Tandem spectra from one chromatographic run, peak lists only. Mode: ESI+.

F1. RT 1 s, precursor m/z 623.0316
S > 30 %:
477.984 540.003 623.031
M 5–30 %:
289.926 331.940 351.947 393.960 413.967 415.964 455.980 457.977 475.988 541.004 558.014

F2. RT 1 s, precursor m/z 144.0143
S > 30 %:
112.990
M 5–30 %:
111.982 113.996 114.985 126.000 144.014
W ≤ 5 %:
84.967

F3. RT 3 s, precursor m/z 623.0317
S > 30 %:
477.984 540.003 558.015 623.032
M 5–30 %:
289.926 331.940 351.946 393.961 413.968 415.964 455.981 457.977 475.987 541.006

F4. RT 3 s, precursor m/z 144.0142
S > 30 %:
111.983 112.990 144.014
M 5–30 %:
113.995 126.001

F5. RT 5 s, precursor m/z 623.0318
S > 30 %:
477.983 540.003 558.014 623.032
M 5–30 %:
289.927 331.940 351.949 393.961 413.969 415.964 455.980 457.978 475.988 541.006

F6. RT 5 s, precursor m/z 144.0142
S > 30 %:
111.982 112.990 144.014
M 5–30 %:
113.995 114.988 126.000
W ≤ 5 %:
98.984

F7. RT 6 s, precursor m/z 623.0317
S > 30 %:
477.984 540.003 558.014 623.032
M 5–30 %:
289.925 331.940 351.949 393.960 413.969 415.964 455.980 457.975 475.988 541.005

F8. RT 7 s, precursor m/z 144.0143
S > 30 %:
112.990
M 5–30 %:
111.982 113.995 126.001 144.014

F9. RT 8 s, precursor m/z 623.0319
S > 30 %:
477.984 540.003 558.013 623.031
M 5–30 %:
289.926 331.940 351.947 393.961 413.968 415.964 455.980 475.988 541.007
W ≤ 5 %:
457.975

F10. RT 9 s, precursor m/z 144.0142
S > 30 %:
111.983 112.990 144.015
M 5–30 %:
113.995 126.000

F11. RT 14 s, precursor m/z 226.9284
S > 30 %:
90.933
M 5–30 %:
90.903 134.062 152.974 158.933 184.082

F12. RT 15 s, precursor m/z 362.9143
S > 30 %:
217.082
M 5–30 %:
122.035 123.042 142.905 218.084 283.092 302.142 305.141 314.142 332.154 360.202 360.240 361.119 361.169

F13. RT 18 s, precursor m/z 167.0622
S > 30 %:
80.999
M 5–30 %:
84.915 122.034 123.040 139.064 167.062
W ≤ 5 %:
82.003

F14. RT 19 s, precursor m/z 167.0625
S > 30 %:
80.999
M 5–30 %:
82.003 84.915 122.034 123.040 139.064 167.063

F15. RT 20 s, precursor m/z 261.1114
S > 30 %:
261.112
M 5–30 %:
122.035 232.056
W ≤ 5 %:
84.916 123.043 140.048 147.049 160.057 166.992 199.072 222.047 233.063 245.065 259.131

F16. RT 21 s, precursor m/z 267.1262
S > 30 %:
80.999 122.034 123.042 209.115 267.127
M 5–30 %:
110.032 124.049 139.063 150.033 167.063 174.074 202.072 237.113 239.128

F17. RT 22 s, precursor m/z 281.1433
S > 30 %:
122.034 123.042 124.049
M 5–30 %:
80.999 110.031 221.117 253.146 281.143
W ≤ 5 %:
82.007 137.048 144.014 249.115 253.092

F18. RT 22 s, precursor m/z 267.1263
S > 30 %:
80.999 122.034 123.042 209.115
M 5–30 %:
110.032 124.050 139.063 167.063 174.075 202.072 237.113 239.128 249.115 267.126

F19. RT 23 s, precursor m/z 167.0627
S > 30 %:
80.999 122.034
M 5–30 %:
82.002 139.063 167.063

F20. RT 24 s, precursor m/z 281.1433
S > 30 %:
122.034 123.042 124.050
M 5–30 %:
80.999 110.032 137.047 221.117 253.146 281.144
W ≤ 5 %:
132.067 144.014 249.115

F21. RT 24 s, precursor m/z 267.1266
S > 30 %:
80.999 122.034 123.041 209.115 237.112 239.129
M 5–30 %:
100.035 110.032 124.049 139.063 210.118 267.126
W ≤ 5 %:
202.072 221.116

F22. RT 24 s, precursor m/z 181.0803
S > 30 %:
80.999 122.034
M 5–30 %:
91.012 97.927 110.032 113.924 123.040 131.941 139.064 163.066 181.080
W ≤ 5 %:
106.026 164.053

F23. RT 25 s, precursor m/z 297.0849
S > 30 %:
122.034
M 5–30 %:
80.999 123.040 188.091 297.086
W ≤ 5 %:
205.119

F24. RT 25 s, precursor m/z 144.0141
S > 30 %:
111.983 112.990
M 5–30 %:
113.994 126.001 144.014
W ≤ 5 %:
114.986

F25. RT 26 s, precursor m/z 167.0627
S > 30 %:
80.999 139.062
M 5–30 %:
84.915 105.004 107.006 107.022 118.979 120.041 122.033 122.057 123.042 136.993 148.007 167.065

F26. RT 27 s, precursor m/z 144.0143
S > 30 %:
111.982 112.990
M 5–30 %:
113.994 126.001 144.014

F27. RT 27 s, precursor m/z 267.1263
S > 30 %:
80.999 122.034 123.042 202.073
M 5–30 %:
124.049 139.063 150.034 167.063 174.073 209.115 237.112 239.128 265.174 267.126

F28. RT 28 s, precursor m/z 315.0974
S > 30 %:
122.034 210.045 220.055 251.076
M 5–30 %:
123.040 130.980 138.032 139.064 167.063 179.024 192.033 211.049 221.059 249.115

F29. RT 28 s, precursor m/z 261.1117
S > 30 %:
261.112
M 5–30 %:
147.047 174.073 191.025 199.071 200.074 222.047 231.049 232.055
W ≤ 5 %:
114.982 122.035 123.043 233.064 245.066

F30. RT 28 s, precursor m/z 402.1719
S > 30 %:
122.034 149.049 167.063
M 5–30 %:
110.031 114.983 123.041 124.050 139.063 150.052 154.011 168.067 253.089 281.089
W ≤ 5 %:
81.000

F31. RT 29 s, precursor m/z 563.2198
S > 30 %:
110.032 123.042 124.050 563.222
M 5–30 %:
122.034 221.117 249.114 253.091 254.098 263.077 264.085 265.091 281.088 283.104

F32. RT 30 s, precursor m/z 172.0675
S > 30 %:
172.067
M 5–30 %:
68.001 104.008 128.014 130.031 138.986 140.074 155.029
W ≤ 5 %:
90.904 95.008 124.037 143.038 156.034 166.982

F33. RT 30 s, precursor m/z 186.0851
S > 30 %:
140.073 186.085
M 5–30 %:
82.019 83.006 84.038 100.035 112.037 141.075 168.052
W ≤ 5 %:
85.021 110.058 138.055 138.983 181.001

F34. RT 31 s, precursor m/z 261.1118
S > 30 %:
232.055 261.111
M 5–30 %:
114.983 122.033 147.046 149.052 173.053 191.024 199.071 200.082 222.047 231.047 233.063 245.067

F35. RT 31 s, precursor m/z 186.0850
S > 30 %:
186.085
M 5–30 %:
82.020 100.034 112.037 140.072
W ≤ 5 %:
83.004 84.035 94.023 96.039 110.055 116.933 168.047 168.069 169.066

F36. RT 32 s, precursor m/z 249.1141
S > 30 %:
80.999 122.034 123.042 160.055 174.073 179.023 202.072 210.045 219.101 220.054 247.099 249.113
M 5–30 %:
124.050 221.117

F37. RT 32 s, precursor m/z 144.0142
S > 30 %:
111.982 112.990
M 5–30 %:
113.994 126.001 144.014

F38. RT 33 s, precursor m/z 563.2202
S > 30 %:
110.032 123.042 124.050 563.220
M 5–30 %:
122.033 221.117 249.114 253.092 254.097 263.077 264.084 265.090 281.090 283.104

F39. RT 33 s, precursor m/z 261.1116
S > 30 %:
199.072 222.046 232.056 261.112
M 5–30 %:
114.982 147.046 149.050 173.053 191.025 195.034 200.083 231.047 233.060 245.064

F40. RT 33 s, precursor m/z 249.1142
S > 30 %:
80.999 122.034 123.042 174.073 179.022 202.072 210.045 220.054 247.099 249.113
M 5–30 %:
124.048 160.057 219.102 221.116

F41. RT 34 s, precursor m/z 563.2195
S > 30 %:
110.032 123.042 124.050 563.219
M 5–30 %:
122.034 221.116 249.114 253.093 263.077 264.084 265.091 281.089 282.095 283.106

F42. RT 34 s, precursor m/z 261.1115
S > 30 %:
199.071 232.056 261.111
M 5–30 %:
114.983 147.045 149.049 173.053 178.003 191.023 200.078 222.045 231.047 233.062 245.066

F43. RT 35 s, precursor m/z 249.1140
S > 30 %:
80.999 122.034 123.042 174.073 210.046 220.056
M 5–30 %:
124.049 136.077 160.057 179.023 183.032 202.072 247.098 249.114

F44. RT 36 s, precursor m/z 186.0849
S > 30 %:
186.085
M 5–30 %:
82.020 100.034
W ≤ 5 %:
83.004 84.038 94.023 116.934 120.970 126.054 138.983 140.071 143.039 144.048 168.053

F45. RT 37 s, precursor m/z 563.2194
S > 30 %:
110.032 123.042 124.049 563.221
M 5–30 %:
125.053 221.115 253.091 263.078 264.085 265.088 281.089 281.143 282.094 283.105

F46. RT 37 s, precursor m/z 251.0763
S > 30 %:
123.042 179.022 210.045 220.055 249.176 251.076
M 5–30 %:
80.999 122.034 124.048 136.078 183.030 192.032 211.050 249.114

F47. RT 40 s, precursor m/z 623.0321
S > 30 %:
477.985 540.004 623.032
M 5–30 %:
331.940 351.947 393.961 413.968 415.963 455.981 475.987 541.005 558.016
W ≤ 5 %:
289.927 457.975

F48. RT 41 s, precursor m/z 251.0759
S > 30 %:
123.042 210.045 220.055 249.177 251.076
M 5–30 %:
81.000 82.008 122.034 124.049 136.079 179.023 183.031 192.033 211.049

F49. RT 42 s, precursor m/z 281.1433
S > 30 %:
122.034 123.042
M 5–30 %:
80.999 110.032 124.049 221.117 253.146 281.143
W ≤ 5 %:
82.007

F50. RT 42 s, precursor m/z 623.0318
S > 30 %:
540.003 623.032
M 5–30 %:
289.926 331.939 351.948 393.960 413.968 415.963 455.981 475.988 477.983 541.006 558.014
W ≤ 5 %:
457.976

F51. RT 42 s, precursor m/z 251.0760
S > 30 %:
123.042 179.023 210.045 220.054 249.176 251.076
M 5–30 %:
80.999 122.035 124.046 178.014 183.031 192.031 211.050 221.059

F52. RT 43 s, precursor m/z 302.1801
S > 30 %:
102.051 123.079
M 5–30 %:
81.024 84.036 89.018 122.058 123.042 128.071 179.083 190.061 286.144 302.180
W ≤ 5 %:
124.045 300.163

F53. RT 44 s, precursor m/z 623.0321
S > 30 %:
477.985 540.003 623.032
M 5–30 %:
289.925 331.939 351.947 393.960 413.967 415.965 455.980 457.979 475.988 541.003 558.015

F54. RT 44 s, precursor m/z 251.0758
S > 30 %:
123.042 179.023 210.045 220.054 251.076
M 5–30 %:
124.046 135.031 162.071 183.030 192.032 211.047 221.059 249.111 249.176

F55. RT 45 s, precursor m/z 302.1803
S > 30 %:
102.050 123.080
M 5–30 %:
81.025 84.037 95.043 109.026 122.035 123.041 254.105 302.177
W ≤ 5 %:
128.072 244.111 300.151 300.200

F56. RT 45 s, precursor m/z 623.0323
S > 30 %:
477.984 540.003 558.014 623.032
M 5–30 %:
289.928 331.941 351.948 393.960 413.968 415.964 455.982 475.989 541.008
W ≤ 5 %:
457.978

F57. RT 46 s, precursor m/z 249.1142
S > 30 %:
123.042 179.022 210.045 220.053
M 5–30 %:
122.033 124.046 165.016 183.030 192.033
W ≤ 5 %:
82.007 135.032 211.049

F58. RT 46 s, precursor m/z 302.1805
S > 30 %:
102.051 123.080
M 5–30 %:
81.026 84.037 95.043 100.980 103.054 123.043 128.072 300.156 302.180
W ≤ 5 %:
121.062

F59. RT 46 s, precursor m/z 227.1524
S > 30 %:
100.071
M 5–30 %:
93.028 95.009 109.024 110.025 122.025 124.049 124.076 132.923 135.081 155.051 161.065 174.959 227.154

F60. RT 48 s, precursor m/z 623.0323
S > 30 %:
477.984 540.003 623.032
M 5–30 %:
331.939 351.949 393.961 413.968 415.965 455.981 475.990 541.006 558.015
W ≤ 5 %:
289.926 395.957

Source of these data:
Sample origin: Pseudo-nitzschia multistriata
MS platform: impact HD
Study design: and exo-metabolomes of different Pseudo-nitzschia multistriata diatom strains were profiled by LC-MS/MS. Cell pellets (endometabolome) and culture medium extracts (exometabolome) from many strains were analysed, together with medium blanks and QC runs.
Material: culture supernatant (exometabolome)
Extract: methanol; C18 solid phase extraction
Study: Pseudo-nitzschia multistriata
